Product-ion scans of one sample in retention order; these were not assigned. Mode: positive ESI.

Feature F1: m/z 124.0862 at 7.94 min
strong (>30%): 124.0864
weak (<5%): 107.0574

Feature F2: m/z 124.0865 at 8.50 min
strong (>30%): 124.0858
medium (5-30%): 124.0369 123.0907 123.9801
weak (<5%): 123.9160 123.9491

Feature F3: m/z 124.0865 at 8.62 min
strong (>30%): 124.0864
weak (<5%): 83.0828

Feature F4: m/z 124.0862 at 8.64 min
strong (>30%): 124.0851
medium (5-30%): 123.0898 124.0576 124.0347
weak (<5%): 123.9669 123.0545 123.9204

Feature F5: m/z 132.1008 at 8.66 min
strong (>30%): 132.1012 86.0953
medium (5-30%): 87.0925

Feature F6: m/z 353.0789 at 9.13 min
strong (>30%): 351.2162 117.0868 334.2999
medium (5-30%): 152.0984 284.8127 158.9625 335.2419 151.0925 111.1184 253.1444 313.0244 105.0696 136.9967 149.0979

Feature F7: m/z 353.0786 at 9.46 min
strong (>30%): 351.2141 292.1625 351.1181
medium (5-30%): 337.2354 217.0782 89.0609 125.0449 229.1301 333.1375 113.1306 306.9937 330.6894 293.0738 133.0835

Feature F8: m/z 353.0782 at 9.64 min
strong (>30%): 351.2130 353.0780
medium (5-30%): 173.1450 251.1429 195.0772 265.1173 291.1201 299.2173 101.0557 213.1841 134.0921 309.2266 283.0739 351.1436

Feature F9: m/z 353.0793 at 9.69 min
strong (>30%): 351.2133 351.1322
medium (5-30%): 132.1018 151.1036 334.2746 217.0504 158.9601 353.0807 335.2093 253.1825 109.0661 159.1105 226.9521 80.0346

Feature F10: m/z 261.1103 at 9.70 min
strong (>30%): 261.1137
medium (5-30%): 205.0811 127.0738 195.1609 228.0605 244.1240 245.2092 90.9772 183.1011 137.0271 217.1207
weak (<5%): 236.9899 207.1731 259.1702

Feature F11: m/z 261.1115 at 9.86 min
strong (>30%): 261.1103
medium (5-30%): 243.1584 90.9732 125.0336 199.1124 227.1721 225.1450 126.0270 123.0433 183.1678 245.1338 90.9883 207.1496 225.1095

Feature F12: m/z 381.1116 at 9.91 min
strong (>30%): 381.1166 184.8886 247.1301 201.1600 114.8944 223.1161 173.0954 379.1967 121.0277 242.9233 174.9415 256.1387 379.1581 238.1172

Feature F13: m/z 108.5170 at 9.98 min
strong (>30%): 87.0010 96.0083 98.0111 77.9964 95.0082
medium (5-30%): 90.9449 99.0160 86.0044 87.9426 88.0022 99.9498 90.9013 84.9558 100.0690

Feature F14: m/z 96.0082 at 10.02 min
strong (>30%): 86.0108 79.6083 83.9183
medium (5-30%): 85.5064

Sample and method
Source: Homo sapiens
MS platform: maXis
Preparation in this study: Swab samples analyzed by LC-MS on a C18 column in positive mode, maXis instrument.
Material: skin swab, foot
Method: C18 column, positive mode, maXis
Title: Surferbiome London
